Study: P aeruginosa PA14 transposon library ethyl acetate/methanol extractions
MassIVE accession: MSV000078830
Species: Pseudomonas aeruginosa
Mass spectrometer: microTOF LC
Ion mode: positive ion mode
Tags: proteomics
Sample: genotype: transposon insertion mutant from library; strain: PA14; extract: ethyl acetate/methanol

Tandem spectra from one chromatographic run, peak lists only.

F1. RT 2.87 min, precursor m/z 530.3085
70.0678(4.26),127.0885(19.80),155.0824(32.20),217.1350(5.25),229.1566(100.00),230.1567(14.78),274.1531(6.22),284.1370(8.47),286.1723(4.03),302.1506(4.68)

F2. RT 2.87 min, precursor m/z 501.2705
137.0830(9.40),155.0808(18.43),183.1497(23.61),213.0874(12.36),217.1351(13.32),230.1149(100.00),233.1309(10.58),252.1331(9.40),261.1244(13.02),337.2234(17.69)

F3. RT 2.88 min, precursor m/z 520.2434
338.6634(21.08),391.6842(45.48),392.1840(23.79),394.1933(37.96),422.1960(47.00),454.1906(33.13),463.2110(34.94),475.7281(100.00),476.2286(75.00),512.7245(28.00)

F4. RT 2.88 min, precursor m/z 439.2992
116.0674(13.17),136.0774(12.23),183.1493(76.17),184.1524(18.81),199.0630(11.29),211.1432(28.52),212.1520(29.79),229.1553(100.00),326.2141(47.02),327.2076(30.71)

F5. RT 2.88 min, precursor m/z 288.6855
95.0599(14.58),110.0739(100.00),111.0768(10.51),116.0690(10.85),178.1345(61.38),202.1052(11.87),212.1400(10.51),223.1573(55.62),251.1458(11.52),259.1856(10.85)

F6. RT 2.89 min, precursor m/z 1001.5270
136.0735(24.95),183.1501(27.32),230.1138(63.87),261.1249(27.32),337.2281(94.63),365.2162(100.00),366.2173(26.88),594.3253(78.08),595.3237(30.10),772.4028(30.76)

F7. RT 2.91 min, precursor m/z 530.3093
70.0673(4.47),120.0820(3.59),127.0891(16.96),155.0830(24.90),217.1333(3.45),229.1572(100.00),230.1594(7.90),274.1584(2.78),284.1400(5.58),302.1504(3.79)

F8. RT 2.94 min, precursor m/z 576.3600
110.0726(25.00),183.1515(26.46),184.1524(16.86),211.1439(77.05),223.1564(100.00),229.1583(19.48),251.1534(58.15),252.1510(20.94),326.2071(54.64),439.2875(16.56)

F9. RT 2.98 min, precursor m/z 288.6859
70.0639(17.11),110.0731(82.32),116.0785(16.52),178.1345(100.00),179.1382(13.57),223.1573(71.09),224.1544(16.22),229.1626(23.01),235.1230(22.72),251.1505(25.66)

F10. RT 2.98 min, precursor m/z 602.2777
70.0685(14.83),217.1340(100.00),218.1453(12.20),245.1322(52.64),246.1360(14.59),263.1339(23.68),312.1395(12.68),340.1370(22.25),360.1891(16.27),459.2041(14.83)

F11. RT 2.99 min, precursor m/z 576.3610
110.0724(36.18),116.0731(27.05),178.1329(19.41),183.1519(33.23),211.1416(41.48),223.1573(100.00),229.1551(19.12),251.1495(57.08),326.2077(23.54),531.7184(13.23)

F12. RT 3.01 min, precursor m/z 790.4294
229.1563(47.49),233.1270(12.19),261.1256(12.46),286.1773(15.92),365.2155(11.16),383.2281(100.00),384.2319(12.11),408.1846(13.93),530.2940(13.49),531.3044(14.18)

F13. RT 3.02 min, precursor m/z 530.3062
127.0921(14.93),155.0839(40.09),217.1263(6.68),227.0634(6.68),229.1561(100.00),230.1533(14.34),284.1471(11.20),286.1692(7.86),339.6961(6.29),376.2122(10.41)

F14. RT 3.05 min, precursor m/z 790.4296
155.0841(17.46),229.1554(53.22),233.1274(43.77),245.1327(17.37),261.1241(24.30),286.1785(31.67),337.2240(13.24),383.2287(100.00),384.2352(20.87),390.1868(17.02)

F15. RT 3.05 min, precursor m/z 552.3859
70.0667(6.67),116.0757(4.48),183.1527(33.42),211.1452(71.92),229.1549(100.00),230.1569(7.26),324.2278(12.73),421.2720(4.58),439.2866(6.17),440.2877(4.58)

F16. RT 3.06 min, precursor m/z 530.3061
155.0784(28.74),156.0795(15.81),182.0589(10.35),189.0743(11.21),217.1297(13.22),229.1529(100.00),230.1613(10.63),267.1470(13.50),316.3684(12.07),370.1417(9.77)

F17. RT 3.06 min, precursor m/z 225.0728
154.0634(7.66),171.0502(5.99),173.0652(4.04),179.0611(100.00),180.0658(7.24),181.0798(14.76),197.0749(10.17),207.0486(13.93),208.0601(7.10),223.0836(4.46)

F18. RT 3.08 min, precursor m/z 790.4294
127.0848(11.53),155.0848(14.38),229.1566(54.59),233.1299(11.72),245.1312(21.58),261.1209(16.16),286.1762(25.90),383.2277(100.00),384.2400(20.98),408.1918(28.56)

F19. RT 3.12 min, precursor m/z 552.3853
70.0686(7.65),183.1488(44.31),208.0750(5.31),211.1455(47.78),229.1568(100.00),230.1579(7.53),244.1259(6.79),325.2308(8.52),342.2295(10.74),347.8629(4.57)

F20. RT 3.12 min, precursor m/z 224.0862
152.0508(17.25),153.0482(6.09),179.0621(100.00),180.0621(15.41),181.0709(12.27),196.0871(7.47),197.0744(11.25),207.0572(34.69),208.0566(10.15),224.0854(9.59)

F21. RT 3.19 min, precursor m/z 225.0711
120.0476(12.24),130.0413(7.58),154.0712(9.62),179.0626(100.00),180.0653(16.04),181.0797(9.91),195.9900(9.04),197.0712(9.62),207.0559(17.20),208.0540(9.91)

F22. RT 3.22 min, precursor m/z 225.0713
113.9703(7.71),120.0438(7.71),170.0597(10.86),174.9823(11.15),178.0392(14.00),179.0599(100.00),180.0679(13.71),207.0547(36.01),217.9347(14.58),225.0708(13.71)

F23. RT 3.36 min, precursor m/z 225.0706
101.9487(3.67),120.0440(4.97),152.0531(7.68),170.0625(3.78),172.0522(3.78),173.9889(3.57),179.0610(100.00),180.0613(10.38),207.0577(30.05),208.0596(4.54)

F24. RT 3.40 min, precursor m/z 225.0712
152.0516(5.95),153.0453(5.39),179.0606(100.00),180.0626(10.48),197.0705(5.98),207.0568(29.49),208.0599(4.17)

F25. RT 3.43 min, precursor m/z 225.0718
152.0521(7.19),153.0479(2.35),170.0600(2.74),171.0554(2.22),179.0614(100.00),180.0638(14.34),181.0716(2.23),197.0712(5.39),207.0571(34.55),208.0580(4.32)

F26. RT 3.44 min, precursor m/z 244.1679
146.0536(13.56),156.0798(9.78),159.0683(54.88),160.0750(13.88),170.0635(16.09),172.0794(14.20),184.0768(24.93),198.0842(9.78),200.0717(11.67),244.1710(100.00)

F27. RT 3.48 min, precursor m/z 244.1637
146.0614(48.26),158.0591(100.00),159.0740(54.71),160.0735(35.32),162.0606(25.31),167.0728(20.59),172.0799(79.45),175.0605(25.90),183.0733(32.96),184.0729(46.49)

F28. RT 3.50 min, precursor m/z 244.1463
145.0537(33.83),159.0693(100.00),160.0731(20.08),172.0762(37.55),174.0606(22.67),176.0716(27.51),183.0667(20.45),184.0819(21.94),188.0766(20.83),198.0897(22.31)

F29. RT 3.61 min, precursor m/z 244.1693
95.0856(9.41),120.0437(17.47),159.0682(67.19),172.0761(31.18),175.0560(11.29),184.0773(22.31),198.0892(8.33),216.0941(8.60),242.1672(13.98),244.1722(100.00)

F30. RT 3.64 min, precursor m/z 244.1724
120.0441(5.58),159.0673(61.67),160.0762(11.67),167.0809(5.58),172.0750(20.39),176.0720(7.32),184.0742(18.64),203.1034(5.75),242.1549(16.20),244.1708(100.00)
